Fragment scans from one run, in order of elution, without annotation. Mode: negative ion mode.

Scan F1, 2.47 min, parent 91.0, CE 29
-----
75.9 / 1%
88.9 / 1%
90.8 / 100%
-----

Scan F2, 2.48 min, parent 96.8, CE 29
-----
52.7 / 3%
96.7 / 100%
-----

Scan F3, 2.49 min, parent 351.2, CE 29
-----
112.9 / 10%
175.0 / 3%
231.0 / 8%
241.1 / 2%
243.0 / 2%
249.0 / 100%
250.0 / 10%
267.2 / 3%
333.1 / 24%
334.2 / 4%
-----

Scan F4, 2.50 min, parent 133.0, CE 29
-----
86.9 / 1%
88.9 / 1%
100.9 / 1%
114.1 / 1%
114.8 / 3%
132.8 / 100%
-----

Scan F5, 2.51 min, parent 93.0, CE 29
-----
60.7 / 1%
73.9 / 1%
92.9 / 100%
-----

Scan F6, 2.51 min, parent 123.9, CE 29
-----
61.7 / 100%
78.5 / 3%
79.6 / 69%
91.8 / 3%
103.7 / 4%
104.8 / 8%
123.8 / 23%
-----

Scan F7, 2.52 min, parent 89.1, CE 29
-----
88.0 / 25%
88.8 / 100%
-----

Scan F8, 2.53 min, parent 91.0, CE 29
-----
70.9 / 1%
73.0 / 1%
89.1 / 1%
90.8 / 100%
-----

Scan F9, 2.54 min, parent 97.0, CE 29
-----
52.7 / 4%
96.7 / 100%
-----

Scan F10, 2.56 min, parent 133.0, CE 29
-----
115.0 / 2%
133.0 / 100%
-----

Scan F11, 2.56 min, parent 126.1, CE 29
-----
125.0 / 20%
126.0 / 100%
-----

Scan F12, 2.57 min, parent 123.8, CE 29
-----
61.8 / 100%
79.6 / 85%
91.9 / 3%
103.9 / 5%
104.8 / 11%
105.7 / 2%
123.8 / 96%
-----

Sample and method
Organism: Nicotiana tabacum
Strain: White Burley
Method: LC-MS negative ion mode, Thermo LTQ
Material: leaf
Dataset: M-CMV infected Nicotiana tabacum
Accession: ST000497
